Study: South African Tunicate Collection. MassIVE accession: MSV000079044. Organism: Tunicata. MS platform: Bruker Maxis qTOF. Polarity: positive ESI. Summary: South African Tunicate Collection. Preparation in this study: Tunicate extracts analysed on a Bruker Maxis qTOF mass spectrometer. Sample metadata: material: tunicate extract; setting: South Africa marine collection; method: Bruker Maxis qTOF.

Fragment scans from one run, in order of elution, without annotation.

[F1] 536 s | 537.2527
n,m/z,intensité
1,537.248,100
2,509.256,35
3,535.238,15
4,535.327,11
5,510.257,10
6,237.220,10
7,237.261,10
8,239.234,9
9,508.214,8
10,480.343,8
11,437.235,8
12,409.234,8
13,438.234,8
14,69.929,7

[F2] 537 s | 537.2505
n,m/z,intensité
1,537.249,100
2,509.253,33
3,303.228,18
4,535.240,15
5,301.212,11
6,301.138,11
7,449.197,10
8,535.523,10
9,184.072,8
10,237.220,8
11,479.347,8
12,421.205,7
13,511.260,7
14,408.182,7

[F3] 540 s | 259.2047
n,m/z,intensité
1,257.267,100
2,259.203,71
3,159.115,16
4,131.083,10
5,93.069,9
6,189.127,8
7,257.191,8
8,119.093,7
9,121.101,7
10,149.100,7
11,230.075,7
12,187.110,7
13,203.144,7
14,208.075,7

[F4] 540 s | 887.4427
n,m/z,intensité
1,887.439,100
2,687.335,15
3,755.393,7
4,184.073,7
5,555.292,7
6,641.330,6
7,509.293,6
8,688.340,5
9,756.402,5
10,301.165,4
11,556.293,4
12,884.493,3
13,668.349,3
14,125.056,2

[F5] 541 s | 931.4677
n,m/z,intensité
1,931.464,100
2,301.170,12
3,125.059,8
4,184.074,7
5,844.406,7
6,739.400,7
7,740.409,7
8,469.290,6
9,827.450,6
10,843.412,5
11,537.278,4
12,659.303,4
13,928.536,4
14,470.293,4

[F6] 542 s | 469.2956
n,m/z,intensité
1,237.221,100
2,469.295,27
3,259.202,15
4,231.172,13
5,165.051,10
6,233.153,9
7,235.213,9
8,183.064,8
9,184.078,8
10,236.199,7
11,467.321,7
12,111.081,7
13,299.152,7
14,208.178,6

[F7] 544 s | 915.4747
n,m/z,intensité
1,915.469,100
2,125.060,8
3,184.072,6
4,301.163,6
5,855.447,5
6,615.313,4
7,913.618,4
8,723.403,4
9,302.167,3
10,912.535,3
11,555.305,3
12,783.425,3
13,856.463,3
14,827.414,3

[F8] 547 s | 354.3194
n,m/z,intensité
1,338.342,100
2,331.305,25
3,339.343,21
4,321.311,17
5,303.306,15
6,354.320,15
7,313.299,13
8,331.341,8
9,313.211,7
10,322.319,7
11,226.215,6
12,332.305,6
13,265.260,6
14,352.318,6

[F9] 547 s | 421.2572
n,m/z,intensité
1,421.255,100
2,184.078,8
3,419.219,7
4,153.052,6
5,149.028,5
6,203.113,5
7,195.126,4
8,411.294,4
9,223.158,4
10,402.288,4
11,171.135,4
12,418.297,3

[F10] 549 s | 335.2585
n,m/z,intensité
1,333.165,100
2,335.256,37
3,333.237,13
4,315.270,9
5,333.279,9
6,333.327,8
7,315.229,6
8,291.273,6
9,293.759,6
10,321.311,5
11,123.113,5
12,224.122,5
13,320.252,5
14,137.100,5

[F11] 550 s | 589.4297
n,m/z,intensité
1,589.429,100
2,333.167,25
3,411.359,19
4,311.259,17
5,337.306,15
6,204.152,14
7,338.104,12
8,341.202,11
9,412.362,11
10,337.099,10
11,323.307,10
12,175.135,8
13,166.140,8
14,397.747,7

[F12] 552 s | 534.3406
n,m/z,intensité
1,251.238,100
2,534.342,51
3,252.238,31
4,285.218,21
5,273.218,14
6,274.219,10
7,282.279,9
8,287.228,9
9,423.215,8
10,281.246,8
11,289.217,8
12,297.231,8
13,249.224,7
14,151.074,6

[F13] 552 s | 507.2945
n,m/z,intensité
1,507.293,100
2,273.217,46
3,259.205,41
4,505.333,29
5,251.237,14
6,223.203,14
7,197.083,13
8,271.207,12
9,504.324,12
10,260.205,10
11,237.222,10
12,133.064,10
13,277.215,9
14,274.224,8

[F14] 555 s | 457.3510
n,m/z,intensité
1,457.351,100
2,251.238,12
3,455.330,11
4,210.199,9
5,205.085,9
6,252.239,7
7,147.087,6
8,205.123,6
9,273.174,6
10,393.324,5
11,455.255,5
12,209.190,4
13,283.125,4
14,441.352,4

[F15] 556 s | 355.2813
n,m/z,intensité
1,355.280,100
2,331.302,34
3,332.306,17
4,353.241,17
5,265.251,14
6,313.292,13
7,295.279,12
8,133.099,11
9,129.068,11
10,339.292,9
11,315.228,8
12,211.046,8
13,317.239,8
14,121.097,7

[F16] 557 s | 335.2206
n,m/z,intensité
1,335.219,100
2,333.166,15
3,168.031,7
4,333.276,6
5,319.298,5
6,333.233,5
7,273.219,4
8,152.110,4
9,224.089,4
10,107.048,3
11,274.220,3
12,291.103,3
13,226.098,3
14,250.957,3

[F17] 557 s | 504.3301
n,m/z,intensité
1,251.237,100
2,252.240,37
3,504.330,17
4,253.239,6
5,123.118,3
6,181.159,3
7,502.314,2
8,179.071,2

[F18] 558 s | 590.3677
n,m/z,intensité
1,590.365,100
2,335.217,40
3,418.220,25
4,588.347,22
5,251.235,18
6,337.273,18
7,223.094,15
8,205.085,12
9,337.226,12
10,338.109,11
11,207.135,11
12,334.242,11
13,512.364,11
14,337.104,10

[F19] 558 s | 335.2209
n,m/z,intensité
1,335.220,100
2,333.168,10
3,168.029,8
4,333.279,6
5,223.092,4
6,333.223,4
7,274.217,3
8,291.266,2
9,333.335,2
10,224.098,2
11,140.034,2
12,120.090,2
13,149.025,2
14,222.191,2

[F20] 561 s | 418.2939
n,m/z,intensité
1,418.292,100
2,371.334,19
3,381.312,19
4,171.064,15
5,399.327,15
6,153.056,13
7,382.317,12
8,416.277,12
9,306.256,11
10,372.338,11
11,145.100,11
12,133.104,11
13,375.198,10
14,353.319,10

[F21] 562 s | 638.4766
n,m/z,intensité
1,325.270,100
2,497.454,29
3,326.275,27
4,335.220,19
5,638.475,15
6,498.461,10
7,273.189,9
8,184.067,9
9,337.103,4
10,331.241,4
11,504.321,4
12,636.428,4
13,339.226,4
14,288.236,4

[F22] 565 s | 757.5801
n,m/z,intensité
1,184.074,100
2,619.490,16
3,111.118,16
4,757.575,15
5,277.180,13
6,754.571,11
7,137.061,10
8,185.075,10
9,579.472,9
10,163.119,9
11,278.250,9
12,418.099,9
13,366.135,8
14,601.477,8

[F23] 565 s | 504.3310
n,m/z,intensité
1,504.329,100
2,502.317,12
3,236.127,11
4,251.237,9
5,190.123,9
6,254.138,8
7,392.203,8
8,444.302,7
9,501.368,6
10,181.121,6
11,252.242,6
12,162.125,6
13,270.259,5
14,332.179,5

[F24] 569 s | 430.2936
n,m/z,intensité
1,430.292,100
2,184.075,27
3,205.118,13
4,427.306,10
5,421.803,9
6,179.114,9
7,149.101,9
8,279.178,8
9,428.340,8
10,337.295,7
11,142.074,7
12,395.347,6
13,415.349,6
14,133.100,6

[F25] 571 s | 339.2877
n,m/z,intensité
1,339.287,100
2,337.103,60
3,337.200,14
4,321.312,11
5,337.334,9
6,109.100,9
7,249.151,7
8,125.081,6
9,123.123,6
10,319.254,5
11,305.286,5

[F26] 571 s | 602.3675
n,m/z,intensité
1,602.365,100
2,246.144,24
3,228.137,18
4,109.101,16
5,274.148,16
6,339.282,15
7,430.224,15
8,198.147,14
9,599.405,12
10,248.137,11
11,384.271,10
12,293.154,9
13,370.192,9
14,256.132,9

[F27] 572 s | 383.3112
n,m/z,intensité
1,184.072,100
2,383.313,14
3,185.081,12
4,381.286,10
5,374.800,10
6,374.300,8
7,343.260,7
8,377.316,7
9,180.186,7
10,211.156,7
11,171.138,7
12,186.085,7
13,279.132,7
14,344.247,7

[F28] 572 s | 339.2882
n,m/z,intensité
1,339.287,100
2,337.105,33
3,337.194,10
4,319.258,8
5,289.757,7
6,173.055,6
7,240.072,6
8,142.079,6
9,322.104,6
10,140.107,6
11,177.066,6
12,299.153,5
13,322.326,4

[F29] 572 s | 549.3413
n,m/z,intensité
1,549.340,100
2,276.162,15
3,225.076,10
4,547.377,10
5,515.275,9
6,325.264,7
7,546.384,7
8,377.190,7
9,339.277,6
10,386.210,6
11,468.171,6
12,67.013,6
13,377.710,5
14,455.327,5

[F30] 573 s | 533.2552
n,m/z,intensité
1,533.254,100
2,515.240,33
3,500.222,17
4,516.246,16
5,501.220,13
6,477.249,9
7,517.249,8
8,518.232,8
9,135.079,7
10,332.233,7
11,476.234,7
12,356.225,7
13,406.268,7
14,488.251,7

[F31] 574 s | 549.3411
n,m/z,intensité
1,549.338,100
2,377.194,21
3,546.375,16
4,225.073,12
5,437.216,10
6,265.072,10
7,161.058,9
8,179.069,9
9,190.129,7
10,322.185,7
11,339.284,7
12,489.315,6
13,217.118,6
14,395.217,6

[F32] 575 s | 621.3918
n,m/z,intensité
1,621.388,100
2,618.402,19
3,254.102,14
4,177.094,13
5,529.330,12
6,217.130,12
7,116.068,12
8,339.285,11
9,619.244,11
10,184.070,10
11,531.349,10
12,606.471,9
13,207.106,9
14,311.167,9

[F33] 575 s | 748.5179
n,m/z,intensité
1,184.073,100
2,430.292,69
3,748.512,49
4,607.490,22
5,277.178,19
6,431.296,18
7,746.594,17
8,745.582,14
9,125.061,12
10,730.505,12
11,435.269,12
12,337.102,11
13,213.125,11
14,746.507,10

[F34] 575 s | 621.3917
n,m/z,intensité
1,621.392,100
2,529.329,14
3,177.086,10
4,604.449,10
5,254.102,10
6,516.316,9
7,261.145,9
8,606.465,8
9,619.401,8
10,561.352,8
11,184.072,7
12,311.166,6
13,605.446,6
14,619.142,6

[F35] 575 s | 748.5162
n,m/z,intensité
1,184.074,100
2,748.510,48
3,430.290,26
4,277.182,18
5,185.080,16
6,431.294,16
7,745.583,15
8,607.486,12
9,337.097,10
10,249.183,10
11,608.483,10
12,746.506,10
13,124.999,10
14,125.060,9

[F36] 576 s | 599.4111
n,m/z,intensité
1,246.148,100
2,155.106,86
3,292.153,81
4,228.138,64
5,274.144,45
6,599.411,45
7,201.127,45
8,542.340,42
9,256.133,41
10,150.126,37
11,482.325,36
12,314.140,31
13,157.110,29
14,430.220,27

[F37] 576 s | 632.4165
n,m/z,intensité
1,632.411,100
2,233.080,68
3,463.226,48
4,269.101,46
5,251.095,45
6,572.392,45
7,403.209,45
8,575.357,37
9,184.072,31
10,351.102,25
11,464.237,24
12,251.231,24
13,460.267,24
14,630.399,22

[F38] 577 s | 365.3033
n,m/z,intensité
1,365.303,100
2,363.287,7
3,363.319,6
4,218.143,5
5,184.078,5
6,119.085,4
7,351.279,4
8,347.294,3

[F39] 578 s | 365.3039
n,m/z,intensité
1,365.303,100
2,363.282,3
3,184.076,2
4,363.213,2
5,243.223,2
6,177.174,2
7,194.155,2
8,205.196,2
9,183.076,1
10,237.159,1
11,221.153,1
12,363.313,1
13,159.115,1
14,157.095,1

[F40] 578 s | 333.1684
n,m/z,intensité
1,333.166,100
2,317.283,15
3,95.088,15
4,149.060,12
5,313.260,9
6,240.236,7
7,265.212,7
8,123.045,7
9,317.176,7
10,271.245,7
11,263.165,6
12,331.207,6
13,331.265,5
14,303.243,5

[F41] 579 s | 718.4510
n,m/z,intensité
1,718.449,100
2,184.072,55
3,365.300,36
4,546.299,23
5,658.425,16
6,716.436,14
7,575.501,13
8,486.281,12
9,373.279,12
10,359.253,11
11,599.412,11
12,260.161,11
13,715.395,10
14,364.261,10

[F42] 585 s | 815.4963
n,m/z,intensité
1,184.073,100
2,815.495,28
3,185.075,26
4,589.480,19
5,539.290,19
6,812.596,15
7,337.277,14
8,313.277,13
9,812.552,11
10,798.588,9
11,461.324,9
12,501.286,9
13,635.511,8
14,444.161,8

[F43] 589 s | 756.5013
n,m/z,intensité
1,184.073,100
2,756.493,33
3,284.299,10
4,120.962,8
5,337.098,8
6,444.179,8
7,164.008,8
8,290.218,7
9,536.343,7
10,185.078,7
11,753.552,7
12,455.286,7
13,333.167,7
14,618.905,7

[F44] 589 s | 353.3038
n,m/z,intensité
1,353.302,100
2,331.303,55
3,295.280,24
4,313.289,24
5,332.301,21
6,314.297,13
7,351.289,13
8,129.074,11
9,333.309,8
10,99.061,8
11,153.171,7
12,113.084,7
13,251.269,7
14,350.315,6

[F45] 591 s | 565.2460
n,m/z,intensité
1,565.244,100
2,284.296,26
3,503.249,22
4,521.253,20
5,563.353,17
6,420.224,17
7,537.250,17
8,452.220,16
9,522.256,15
10,504.243,11
11,494.259,11
12,538.253,10
13,493.260,10
14,157.120,8

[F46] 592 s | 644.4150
n,m/z,intensité
1,644.409,100
2,184.075,23
3,472.264,22
4,420.163,18
5,584.393,15
6,381.305,15
7,473.272,13
8,641.530,13
9,518.485,12
10,280.149,12
11,360.141,12
12,298.165,11
13,320.137,10
14,520.499,10

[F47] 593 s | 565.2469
n,m/z,intensité
1,522.245,100
2,491.239,87
3,549.330,76
4,536.234,74
5,479.228,71
6,421.237,66
7,284.299,64
8,563.304,63
9,285.299,58
10,547.269,58
11,396.229,56
12,411.272,55
13,420.230,54
14,478.247,54

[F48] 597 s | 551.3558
n,m/z,intensité
1,549.339,100
2,551.358,81
3,251.092,16
4,269.100,14
5,437.214,11
6,179.070,10
7,310.303,10
8,308.149,9
9,225.075,9
10,385.312,9
11,185.078,8
12,275.182,8
13,207.102,8
14,327.115,8

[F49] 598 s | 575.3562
n,m/z,intensité
1,575.356,100
2,573.433,87
3,403.205,14
4,298.245,13
5,223.097,11
6,461.297,10
7,572.381,10
8,516.329,10
9,211.179,10
10,188.115,9
11,291.089,9
12,113.094,8
13,204.120,8
14,572.510,7

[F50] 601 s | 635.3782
n,m/z,intensité
1,635.377,100
2,251.090,27
3,233.082,20
4,632.412,18
5,269.100,16
6,633.422,12
7,205.085,11
8,187.073,10
9,575.353,9
10,407.159,6
11,516.333,6
12,604.428,6
13,515.337,6
14,177.090,6

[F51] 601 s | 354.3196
n,m/z,intensité
1,331.303,100
2,354.317,26
3,313.292,19
4,332.303,18
5,295.283,16
6,125.130,15
7,349.312,11
8,115.056,9
9,314.297,9
10,99.065,8
11,111.067,8
12,352.229,7
13,296.285,6
14,129.074,6

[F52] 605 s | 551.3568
n,m/z,intensité
1,551.356,100
2,549.340,81
3,185.080,19
4,225.075,16
5,167.070,15
6,139.076,15
7,207.065,15
8,161.060,10
9,179.071,10
10,439.229,8
11,168.073,7
12,437.216,7
13,489.314,6
14,492.328,6

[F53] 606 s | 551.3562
n,m/z,intensité
1,549.338,100
2,551.354,98
3,167.075,14
4,179.070,13
5,548.381,12
6,165.053,10
7,439.231,10
8,490.312,9
9,183.064,9
10,137.060,9
11,549.443,8
12,207.065,8
13,538.500,7
14,239.055,7

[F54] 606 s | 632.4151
n,m/z,intensité
1,632.414,100
2,572.399,25
3,308.145,21
4,629.410,20
5,293.172,20
6,460.265,16
7,294.178,13
8,233.083,12
9,251.097,11
10,569.427,11
11,323.150,10
12,520.297,10
13,516.328,10
14,262.146,10

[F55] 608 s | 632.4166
n,m/z,intensité
1,632.414,100
2,629.423,26
3,630.402,19
4,290.138,15
5,460.270,14
6,308.148,13
7,569.435,13
8,292.152,12
9,216.980,12
10,572.402,11
11,174.125,11
12,244.131,11
13,234.156,10
14,211.096,10

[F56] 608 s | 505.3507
n,m/z,intensité
1,505.350,100
2,503.329,21
3,391.203,13
4,463.359,11
5,503.403,10
6,131.083,8
7,279.081,7
8,485.266,7
9,361.271,7

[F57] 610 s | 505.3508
n,m/z,intensité
1,505.350,100
2,503.333,30
3,503.399,13
4,394.229,11
5,393.222,9
6,391.212,9
7,161.131,9
8,443.394,8
9,135.118,7
10,465.325,7
11,281.102,7
12,467.324,6

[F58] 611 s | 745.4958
n,m/z,intensité
1,184.074,100
2,745.488,40
3,185.079,10
4,607.498,7
5,742.572,7
6,685.478,6
7,743.503,6
8,569.467,6
9,159.117,5
10,279.270,5
11,741.614,5
12,585.366,5
13,277.157,5
14,716.478,5

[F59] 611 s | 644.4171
n,m/z,intensité
1,644.412,100
2,472.270,20
3,234.150,20
4,320.150,20
5,207.135,16
6,274.145,15
7,262.144,14
8,302.139,13
9,280.155,13
10,642.582,12
11,256.129,11
12,586.404,11
13,585.392,10
14,584.389,9

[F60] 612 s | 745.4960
n,m/z,intensité
1,184.073,100
2,745.488,76
3,685.469,21
4,663.501,14
5,551.370,9
6,742.591,8
7,743.571,8
8,164.007,8
9,686.477,7
10,742.464,7
11,605.495,7
12,573.342,7
13,491.348,6
14,399.221,6

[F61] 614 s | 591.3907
n,m/z,intensité
1,591.387,100
2,479.263,15
3,310.309,12
4,290.245,10
5,589.379,9
6,480.263,9
7,478.284,9
8,246.178,8
9,309.327,8
10,574.522,7
11,279.075,7
12,575.527,7
13,239.244,7
14,263.246,7

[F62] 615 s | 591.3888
n,m/z,intensité
1,591.387,100
2,479.260,9
3,574.521,9
4,310.319,9
5,311.300,8
6,284.289,8
7,575.508,7
8,480.261,6
9,478.275,5
10,538.394,4
11,588.399,4
12,157.100,4
13,279.103,4
14,367.137,4

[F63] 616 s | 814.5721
n,m/z,intensité
1,184.074,100
2,814.575,23
3,812.574,15
4,477.318,12
5,185.075,11
6,146.981,8
7,388.240,8
8,810.598,8
9,313.274,8
10,632.526,7
11,757.450,7
12,811.603,6
13,631.506,6
14,124.999,5

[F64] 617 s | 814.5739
n,m/z,intensité
1,184.074,100
2,814.563,31
3,810.589,16
4,146.980,14
5,812.564,13
6,591.508,12
7,811.596,12
8,794.593,11
9,186.076,10
10,756.508,10
11,631.502,9
12,387.227,9
13,755.501,9
14,354.163,8

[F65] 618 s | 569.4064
n,m/z,intensité
1,253.071,100
2,309.134,40
3,181.048,35
4,207.066,33
5,163.075,32
6,327.145,32
7,161.057,22
8,235.063,22
9,271.082,21
10,181.083,21
11,179.069,19
12,182.056,17
13,189.056,17
14,223.097,16

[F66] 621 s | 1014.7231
n,m/z,intensité
1,560.391,100
2,561.395,36
3,477.316,19
4,563.355,15
5,558.376,14
6,562.398,7
7,559.380,6
8,500.373,5
9,564.359,5
10,478.322,4
11,448.260,4
12,197.081,3
13,565.366,2

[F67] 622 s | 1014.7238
n,m/z,intensité
1,560.392,100
2,561.395,39
3,477.318,17
4,558.375,12
5,563.355,7
6,562.397,6
7,500.374,5
8,478.324,4
9,560.263,4
10,564.354,3
11,448.265,3
12,559.378,3
13,503.334,3
14,254.144,3

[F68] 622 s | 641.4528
n,m/z,intensité
1,641.452,100
2,477.321,61
3,639.551,19
4,638.538,17
5,478.318,17
6,578.454,16
7,280.151,15
8,479.327,14
9,262.147,12
10,317.181,10
11,474.285,10
12,335.196,10
13,298.168,10
14,530.335,10

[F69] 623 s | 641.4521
n,m/z,intensité
1,641.450,100
2,477.319,50
3,478.322,16
4,424.289,13
5,293.175,13
6,639.536,12
7,317.183,12
8,388.244,11
9,465.334,11
10,153.058,11
11,578.459,11
12,584.391,11
13,417.293,11
14,365.192,11

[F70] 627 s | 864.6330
n,m/z,intensité
1,474.355,100
2,477.318,57
3,475.357,29
4,184.073,18
5,478.320,15
6,495.300,10
7,472.338,7
8,593.272,6
9,413.267,6
10,362.232,6
11,414.269,6
12,473.340,5
13,479.326,4
14,393.301,4

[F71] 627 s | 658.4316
n,m/z,intensité
1,658.429,100
2,292.154,10
3,274.144,10
4,598.407,9
5,246.148,9
6,486.281,8
7,426.259,7
8,228.138,6
9,599.408,5
10,546.302,4
11,256.133,4
12,275.146,4
13,538.387,3
14,374.157,3

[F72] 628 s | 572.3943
n,m/z,intensité
1,572.391,100
2,248.128,10
3,202.122,9
4,400.247,6
5,512.374,6
6,460.268,6
7,220.133,4
8,288.121,4
9,266.138,4
10,348.145,4
11,175.111,4
12,292.154,3
13,401.249,3
14,569.431,3

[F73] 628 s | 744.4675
n,m/z,intensité
1,184.074,100
2,744.466,98
3,318.169,20
4,379.224,17
5,300.163,15
6,254.155,12
7,742.598,12
8,334.276,11
9,319.169,10
10,685.471,10
11,272.166,10
12,684.439,10
13,603.501,9
14,742.501,9

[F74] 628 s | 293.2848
n,m/z,intensité
1,293.284,100
2,291.270,12
3,181.162,6
4,97.067,5
5,177.169,5
6,151.147,5
7,153.154,4
8,252.272,4
9,167.148,3
10,126.085,3
11,291.128,3

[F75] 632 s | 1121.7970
n,m/z,intensité
1,572.393,100
2,573.395,39
3,574.400,14
4,577.367,4
5,248.128,4
6,572.517,3
7,567.442,3
8,578.354,3
9,658.438,2
10,659.450,2

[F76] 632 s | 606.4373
n,m/z,intensité
1,606.436,100
2,276.160,34
3,434.285,29
4,217.123,22
5,336.180,18
6,322.166,16
7,218.124,16
8,235.133,15
9,266.137,14
10,258.147,14
11,248.127,12
12,364.176,11
13,494.304,10
14,133.088,10

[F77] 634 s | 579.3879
n,m/z,intensité
1,579.382,100
2,577.371,23
3,467.260,17
4,576.426,16
5,577.513,16
6,353.116,12
7,247.133,11
8,576.459,11
9,306.227,10
10,523.324,9
11,439.408,8
12,535.267,8
13,480.864,8
14,362.275,7

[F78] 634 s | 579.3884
n,m/z,intensité
1,579.386,100
2,577.371,43
3,465.248,10
4,467.263,9
5,577.527,9
6,576.446,8
7,466.245,6
8,131.088,6
9,503.240,6
10,322.215,6
11,169.045,6
12,199.055,6
13,524.323,5
14,547.265,5

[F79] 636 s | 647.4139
n,m/z,intensité
1,647.412,100
2,235.135,23
3,263.129,15
4,587.388,13
5,645.479,11
6,337.105,9
7,163.147,8
8,308.297,7
9,645.424,7
10,54.951,6
11,281.139,6
12,109.098,6
13,324.141,6
14,535.279,6

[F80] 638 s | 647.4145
n,m/z,intensité
1,647.410,100
2,235.133,29
3,307.297,21
4,645.492,21
5,338.350,20
6,535.284,20
7,313.319,18
8,587.395,16
9,263.126,15
10,538.347,13
11,281.141,11
12,644.407,10
13,475.255,9
14,628.612,9

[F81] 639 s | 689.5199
n,m/z,intensité
1,689.518,100
2,549.486,25
3,660.477,15
4,184.073,13
5,401.189,10
6,687.477,9
7,520.320,8
8,687.504,8
9,236.242,8
10,239.237,8
11,686.468,7
12,551.494,7
13,661.503,7
14,191.185,6

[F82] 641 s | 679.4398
n,m/z,intensité
1,679.436,100
2,677.421,85
3,677.493,48
4,239.090,34
5,221.078,23
6,279.083,17
7,193.087,14
8,184.073,12
9,233.080,10
10,677.598,10
11,205.085,9
12,251.090,9
13,449.205,9
14,115.086,8

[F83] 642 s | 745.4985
n,m/z,intensité
1,184.074,100
2,745.495,45
3,379.223,11
4,685.470,10
5,491.339,8
6,105.073,7
7,295.171,7
8,361.270,7
9,685.515,7
10,279.266,6
11,686.482,6
12,254.263,6
13,663.489,6
14,249.161,5

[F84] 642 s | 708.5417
n,m/z,intensité
1,184.073,100
2,706.592,44
3,706.533,40
4,528.474,25
5,705.584,21
6,690.527,19
7,708.539,18
8,705.488,18
9,474.377,17
10,185.072,16
11,705.449,14
12,258.223,13
13,259.225,13
14,161.114,13

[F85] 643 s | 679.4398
n,m/z,intensité
1,679.438,100
2,677.492,63
3,677.422,54
4,239.093,34
5,279.085,15
6,677.572,15
7,221.082,13
8,184.075,13
9,617.406,11
10,285.279,10
11,565.290,10
12,193.085,10
13,280.092,10
14,507.289,9

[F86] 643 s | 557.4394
n,m/z,intensité
1,557.439,100
2,217.201,6
3,555.379,6
4,270.280,5
5,311.309,5
6,543.501,4
7,123.080,4
8,540.444,4
9,184.074,3
10,538.502,3
11,555.545,3
12,273.192,3
13,399.311,3
14,256.265,3

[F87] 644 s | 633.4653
n,m/z,intensité
1,633.464,100
2,521.308,18
3,631.421,15
4,465.326,12
5,184.071,11
6,409.184,10
7,576.472,9
8,147.118,9
9,337.109,8
10,123.122,8
11,577.464,8
12,156.075,7
13,631.471,7
14,206.137,7

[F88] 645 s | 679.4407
n,m/z,intensité
1,677.493,100
2,679.436,59
3,677.421,44
4,239.090,30
5,193.087,21
6,237.078,18
7,677.581,17
8,184.075,17
9,219.060,12
10,221.083,11
11,619.409,8
12,505.275,7
13,237.224,7
14,279.091,7

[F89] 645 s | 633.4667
n,m/z,intensité
1,633.469,100
2,631.424,7
3,561.286,7
4,521.310,6
5,287.143,6
6,407.164,5
7,409.190,5
8,536.265,4
9,435.135,4
10,577.454,3
11,184.077,3
12,493.412,3
13,263.265,3
14,410.187,3

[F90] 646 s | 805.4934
n,m/z,intensité
1,184.073,100
2,415.174,80
3,471.237,64
4,527.302,55
5,637.300,41
6,693.361,40
7,416.179,38
8,528.301,32
9,581.234,30
10,163.113,24
11,731.423,17
12,801.607,17
13,675.355,16
14,185.074,16

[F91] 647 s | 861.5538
n,m/z,intensité
1,527.301,100
2,415.176,69
3,693.361,64
4,471.238,63
5,749.423,58
6,528.305,30
7,637.300,28
8,750.429,27
9,416.180,25
10,694.364,25
11,472.241,24
12,861.550,20
13,731.418,20
14,149.059,18
